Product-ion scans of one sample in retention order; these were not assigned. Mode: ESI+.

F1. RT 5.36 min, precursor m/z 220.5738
77.039,196 81.030,58 105.032,999 106.038,40 109.101,66 118.006,37 123.079,49 130.976,55 142.035,55 145.001,49 147.984,94 149.014,49 149.988,46 151.992,43 153.994,108 158.056,53 160.994,149 161.100,71 163.078,78 163.959,37 179.002,484 180.007,44 182.975,63 184.009,96 189.045,44 191.019,91 193.008,50 194.005,46 194.980,43 197.012,301 200.044,58 200.985,62 202.012,91 209.036,55 215.025,400 216.030,38

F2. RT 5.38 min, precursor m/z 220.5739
77.023,37 77.038,279 81.030,42 82.957,28 93.071,27 105.034,999 106.039,81 117.001,98 117.073,34 123.083,40 132.972,26 140.961,26 146.977,31 147.013,42 153.994,26 159.980,34 160.991,300 161.993,40 163.075,98 163.111,45 167.003,31 168.984,31 169.981,31 179.002,214 179.853,37 185.084,27 195.949,34 197.012,233 199.006,32 203.067,39 206.983,45 209.064,56 210.071,38 212.982,29 215.026,265 216.023,34

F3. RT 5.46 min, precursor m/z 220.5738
75.077,23 77.037,100 77.967,35 81.032,28 95.050,88 99.084,21 104.910,27 105.035,999 106.038,67 112.991,33 115.053,32 117.000,86 119.991,26 128.964,23 132.975,38 135.987,27 148.992,24 149.992,24 150.985,35 156.993,31 160.992,136 163.076,155 164.079,21 179.002,229 179.999,24 189.017,21 194.992,27 195.939,22 197.009,111 203.139,29 204.022,30 209.071,30 214.925,22 215.023,204 219.015,21

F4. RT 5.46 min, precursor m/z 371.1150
77.037,61 95.050,22 99.080,26 105.034,999 106.037,78 163.077,599 164.080,59 295.049,21 341.034,36

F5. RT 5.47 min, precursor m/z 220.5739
77.041,92 95.046,33 105.034,999 106.036,27 117.069,25 134.058,22 136.966,28 150.982,46 160.994,43 163.075,153 165.994,28 179.004,120 182.976,22 195.950,28 196.958,21 197.013,168 208.967,22 209.068,58 215.025,149 216.031,30 217.041,24 218.071,33

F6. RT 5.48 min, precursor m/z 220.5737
77.037,94 95.050,137 97.101,35 100.992,39 104.989,39 105.034,999 106.039,108 128.059,34 131.003,40 132.977,47 133.066,44 147.049,39 150.983,39 151.989,50 155.985,40 158.149,42 160.994,143 161.994,36 163.076,258 164.083,75 164.982,36 166.005,45 178.973,42 179.004,178 181.026,35 183.979,32 194.970,56 196.020,45 197.013,350 201.011,47 203.006,56 209.058,38 213.013,46 215.023,200 216.030,58 218.066,45

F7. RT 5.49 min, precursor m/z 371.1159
77.038,78 95.048,26 105.034,999 106.038,92 163.076,570 164.081,75 253.013,22 311.052,32 313.062,21 341.034,22

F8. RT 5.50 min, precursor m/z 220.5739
77.040,73 105.034,999 106.037,84 160.990,37 163.077,164 164.079,33 170.994,24 173.049,24 179.004,36 180.007,25 197.014,94 209.062,67 215.024,77 216.027,32 218.072,59

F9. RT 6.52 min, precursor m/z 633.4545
83.082,12 109.104,13 111.110,16 117.960,12 123.081,13 130.097,16 133.086,24 165.094,17 213.076,13 238.121,14 253.100,16 253.140,13 289.107,16 325.206,28 325.671,18 326.192,15 332.109,12 337.064,13 337.112,45 339.130,13 351.034,12 351.084,12 391.200,14 405.705,15 411.127,13 443.355,14 474.833,17 482.935,20 541.051,14 596.240,18 630.241,148 630.359,16 631.241,25 631.350,27 631.417,31 633.457,999

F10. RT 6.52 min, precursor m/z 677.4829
81.062,21 85.030,18 89.061,18 109.063,16 136.079,21 139.116,21 161.096,35 181.093,17 204.995,19 211.110,24 241.192,16 250.839,18 257.159,16 283.168,16 318.095,21 318.214,16 333.270,18 335.220,16 337.105,91 338.106,21 349.238,16 359.167,16 363.182,16 365.138,136 366.142,31 370.141,16 439.358,20 451.332,25 477.045,18 539.771,22 546.257,17 664.659,22 673.861,23 675.392,30 675.480,16 677.483,999

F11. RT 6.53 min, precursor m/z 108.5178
85.022,112 87.003,999 96.008,588 97.010,506 104.038,186 106.017,420

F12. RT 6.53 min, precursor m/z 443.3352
85.103,73 89.063,34 90.065,41 93.074,45 101.073,59 133.931,34 138.064,29 146.106,39 155.106,31 159.124,42 160.985,37 165.090,33 169.055,35 171.124,33 185.086,32 187.149,36 189.160,41 199.027,33 209.073,31 224.112,50 233.079,45 245.229,36 267.179,45 313.232,48 316.806,34 319.225,36 326.975,41 337.174,31 367.308,35 370.714,34 401.133,34 423.353,42 425.343,31 426.158,37 441.328,123 443.335,999

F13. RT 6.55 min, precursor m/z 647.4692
77.057,23 108.087,23 117.091,24 119.087,19 125.060,21 127.150,22 129.093,22 145.074,22 161.073,20 161.100,19 175.133,49 178.907,20 179.063,26 187.121,26 196.990,19 233.024,26 262.197,22 293.142,27 310.186,19 314.195,23 335.257,23 337.106,352 338.108,55 349.193,19 355.288,19 360.261,26 395.270,26 441.737,19 487.251,19 505.335,30 509.391,29 575.335,20 616.360,39 645.231,20 645.443,23 647.469,999

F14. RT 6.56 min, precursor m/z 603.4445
86.106,33 109.100,34 111.115,22 123.081,41 132.108,26 132.968,28 133.104,23 140.068,30 177.095,26 178.114,27 207.051,30 207.176,29 215.027,22 253.145,27 255.097,26 261.139,33 306.276,23 307.201,29 311.267,31 312.252,31 320.082,45 333.199,25 335.185,22 344.179,26 363.196,29 365.138,54 366.148,23 395.347,29 448.279,30 466.113,25 489.774,26 579.307,26 601.369,66 601.431,33 601.877,39 603.449,999

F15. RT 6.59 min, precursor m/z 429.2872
83.046,61 107.082,66 109.028,224 113.096,61 117.068,66 123.061,90 125.058,176 125.098,192 127.071,75 135.080,68 151.077,384 155.085,66 161.057,70 179.072,348 185.132,151 185.157,84 194.997,79 196.989,63 197.084,296 205.189,79 207.066,93 225.078,805 226.079,149 243.088,194 251.049,65 253.139,147 263.270,66 280.106,68 283.268,63 328.288,61 343.282,61 390.230,86 412.230,68 412.373,63 427.249,95 427.339,999

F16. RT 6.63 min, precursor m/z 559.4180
81.073,38 85.102,37 87.044,34 92.885,45 122.034,41 123.120,45 134.036,41 135.081,30 135.116,42 176.022,46 193.010,31 196.108,37 203.147,34 218.158,33 221.135,37 237.146,32 251.139,34 253.055,36 269.000,33 285.099,33 295.028,31 305.242,46 333.205,35 359.142,43 365.145,41 369.149,32 369.299,43 371.214,38 377.335,35 383.253,33 405.324,39 405.953,38 498.504,59 511.343,36 556.398,36 559.417,999

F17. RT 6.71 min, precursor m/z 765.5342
91.058,35 97.062,34 107.086,40 123.078,35 130.995,32 139.009,48 139.892,32 143.068,38 161.092,34 178.114,47 191.073,36 199.046,51 221.118,49 227.132,32 240.945,32 262.148,36 291.193,34 307.262,45 308.181,38 365.130,39 372.949,31 444.205,34 449.302,97 450.308,53 452.267,35 454.278,40 465.278,40 468.257,37 470.353,49 509.342,35 582.347,31 683.404,42 721.290,34 749.396,40 763.451,61 765.534,999

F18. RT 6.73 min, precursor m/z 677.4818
77.038,20 81.034,24 82.072,17 121.063,25 121.104,16 125.096,18 128.114,17 131.045,17 131.085,25 143.090,17 152.082,19 172.104,16 178.079,20 225.020,20 233.151,21 239.004,32 253.288,18 264.206,19 291.169,16 303.193,17 307.237,22 336.038,17 337.108,125 357.214,17 365.137,238 366.133,32 385.193,17 386.668,21 451.366,21 518.526,18 521.236,17 635.397,17 674.467,24 675.404,23 675.441,28 677.484,999

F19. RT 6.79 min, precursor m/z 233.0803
105.034,102 111.043,99 131.927,121 132.085,153 133.977,92 152.938,86 153.996,143 167.957,89 168.970,102 169.971,115 208.989,45 233.081,999

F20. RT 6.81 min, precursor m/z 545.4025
105.033,22 111.076,25 115.059,24 123.043,24 134.096,20 139.056,27 150.070,20 165.069,56 183.083,51 189.096,22 191.071,30 193.126,22 202.077,25 211.215,22 214.056,20 229.143,24 263.049,194 307.262,49 319.114,80 337.066,20 337.113,38 349.273,20 375.170,122 376.186,40 429.424,20 431.236,195 432.232,21 447.340,29 487.297,176 488.304,80 508.356,22 508.490,23 509.284,20 543.309,20 543.366,61 545.403,999

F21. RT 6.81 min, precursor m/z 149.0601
77.038,235 81.887,84 104.998,88 105.033,291 107.027,79 116.972,161 121.062,65 121.077,82 132.994,77 149.061,999

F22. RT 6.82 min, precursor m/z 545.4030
85.064,31 87.045,24 115.057,22 151.115,23 165.071,25 165.168,26 177.112,24 183.082,25 236.117,22 247.129,26 263.047,128 294.295,23 307.267,40 313.281,25 319.111,93 320.134,37 338.116,29 355.178,26 357.709,24 359.725,23 375.170,131 376.174,32 387.233,28 399.235,27 406.263,24 407.197,23 431.237,166 432.236,62 437.034,22 466.311,22 487.297,205 488.295,41 489.297,40 506.305,25 542.402,24 545.403,999

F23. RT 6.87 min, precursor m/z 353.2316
96.056,71 115.966,57 118.927,33 125.063,68 125.098,71 139.146,65 140.991,40 147.089,50 155.104,39 177.983,57 202.882,36 221.990,46 255.042,36 261.078,34 265.160,42 269.133,33 288.204,36 331.311,82 349.311,25 351.217,40 353.230,999

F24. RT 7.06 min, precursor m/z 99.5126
78.996,228 83.999,163 88.004,586 89.001,127 97.011,999 98.007,339

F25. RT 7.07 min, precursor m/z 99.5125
78.998,123 85.949,41 88.005,681 97.010,999 97.999,87

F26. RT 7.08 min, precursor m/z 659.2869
90.062,58 108.083,69 123.120,60 124.052,54 135.005,50 148.126,52 157.107,74 162.054,51 163.102,57 169.079,54 176.991,54 179.100,67 217.142,54 227.130,112 230.989,57 241.048,83 254.160,54 291.216,50 305.164,55 321.178,54 337.033,52 342.205,57 351.028,79 389.063,52 426.392,52 467.314,73 492.264,55 505.359,54 510.537,63 583.252,77 620.018,51 625.384,52 657.177,57 657.289,52 657.449,63 659.285,999

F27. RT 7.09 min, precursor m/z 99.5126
87.004,40 88.004,426 89.002,127 97.010,999 98.008,566

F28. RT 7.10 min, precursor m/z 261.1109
80.928,69 115.940,99 140.988,153 143.084,76 145.985,80 174.862,107 192.876,76 211.062,95 217.867,141 228.886,122 229.250,80 236.886,88 251.880,145 258.898,107 261.115,999

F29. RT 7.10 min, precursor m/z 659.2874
113.068,118 118.086,136 119.089,85 130.081,91 135.083,89 135.118,78 144.060,120 147.120,71 153.999,73 164.918,89 180.017,89 182.105,78 183.981,102 225.045,71 239.163,96 246.088,100 266.246,76 274.197,80 296.212,93 307.157,107 371.011,129 389.291,80 399.263,120 402.138,85 412.382,82 426.988,107 431.987,78 455.366,111 502.676,73 566.691,82 604.446,91 652.611,78 656.490,96 657.395,93 657.651,80 659.292,999

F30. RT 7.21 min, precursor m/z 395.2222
93.069,96 115.966,105 116.976,267 126.970,118 127.005,114 131.001,329 132.995,132 140.993,187 141.023,124 142.998,425 145.017,210 156.981,148 158.997,137 170.994,403 171.046,105 173.010,185 174.993,483 176.988,236 181.055,145 184.989,224 187.008,107 189.004,247 195.070,121 203.019,103 211.092,109 227.058,148 243.089,126 259.089,110 313.167,428 331.174,676 333.174,106 349.188,914 351.185,160 367.200,999 368.205,109 369.198,137

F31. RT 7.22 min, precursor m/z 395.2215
116.971,146 118.967,100 131.001,109 132.997,67 139.996,62 140.985,98 143.002,107 144.998,87 145.100,75 150.980,61 155.015,129 157.011,59 167.038,67 170.994,118 173.012,185 174.991,313 177.004,143 184.986,175 187.031,143 189.005,132 191.027,67 199.027,63 209.085,60 313.167,192 315.172,135 331.180,461 332.171,65 333.173,149 349.192,999 350.197,105 351.190,350 367.201,774 368.199,118 369.195,178 370.198,68 385.211,69

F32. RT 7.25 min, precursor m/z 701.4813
83.081,23 95.082,17 137.095,19 144.994,18 149.098,18 152.083,29 167.069,20 177.126,18 185.125,21 223.033,17 232.107,24 235.230,25 240.185,24 310.281,26 311.282,36 324.148,24 351.132,23 365.273,23 369.194,18 394.364,18 405.217,21 419.220,33 489.319,18 506.094,28 576.976,22 610.378,19 626.320,17 643.336,30 676.045,27 697.423,25 698.360,21 698.386,19 698.420,20 699.427,25 699.464,29 701.480,999

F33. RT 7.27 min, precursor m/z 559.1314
93.068,68 106.075,50 109.064,70 121.059,53 125.101,58 147.013,46 149.064,56 178.960,49 179.040,50 183.141,80 217.117,99 223.068,139 225.061,53 233.196,50 235.012,49 237.075,71 258.151,49 268.005,47 301.169,50 303.157,58 307.168,49 316.136,53 324.155,50 350.198,49 356.074,72 357.066,56 357.094,52 363.362,64 371.105,47 372.096,49 373.110,81 399.337,53 444.226,61 523.284,53 535.092,47 559.131,999

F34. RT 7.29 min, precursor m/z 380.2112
81.070,135 116.986,152 131.000,239 135.081,99 140.985,138 142.983,237 151.008,190 152.997,243 153.018,353 155.000,104 155.035,140 167.035,133 168.996,220 169.020,114 170.996,487 171.031,267 172.992,116 174.998,125 183.027,169 185.012,292 189.004,800 191.004,188 199.024,442 203.021,362 209.080,119 213.040,190 237.119,252 241.073,222 259.084,129 337.169,639 339.183,999 340.179,144 340.198,121 341.182,121 357.195,965 359.198,140

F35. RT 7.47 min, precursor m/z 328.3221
83.086,114 85.103,100 93.072,97 95.088,239 97.103,100 105.032,97 109.101,140 111.084,105 111.119,102 114.092,179 125.097,114 126.138,114 131.088,108 149.060,157 150.107,102 156.132,97 177.005,102 184.993,114 185.128,108 192.874,100 206.085,108 211.098,105 212.210,102 213.002,120 235.926,105 245.880,208 261.875,151 262.906,165 263.890,327 273.259,128 279.906,288 293.234,131 293.291,105 310.318,230 326.194,191 328.325,999

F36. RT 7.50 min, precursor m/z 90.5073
80.252,281 80.453,234 88.002,999

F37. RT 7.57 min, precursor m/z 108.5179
78.000,120 87.008,410 97.012,999 98.007,390 101.014,410 106.016,609

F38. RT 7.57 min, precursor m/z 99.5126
78.999,83 83.940,97 85.021,90 88.004,999 89.002,224 91.105,31 97.010,945 98.008,97

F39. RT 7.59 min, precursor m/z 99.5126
79.002,152 84.943,72 88.004,906 92.947,79 97.011,999 98.009,294

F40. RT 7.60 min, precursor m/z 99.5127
79.002,88 83.083,92 84.942,147 88.006,708 89.001,166 97.011,999 98.005,92

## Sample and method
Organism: Homo sapiens
Instrument: maXis
Preparation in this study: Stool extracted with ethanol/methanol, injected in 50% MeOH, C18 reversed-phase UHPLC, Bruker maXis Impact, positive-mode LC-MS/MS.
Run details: extract: ethanol extraction; material: stool; recent antibiotic use: <1 week
Dataset: CMI - UVA Fecal Metabolomics 10.11.2018
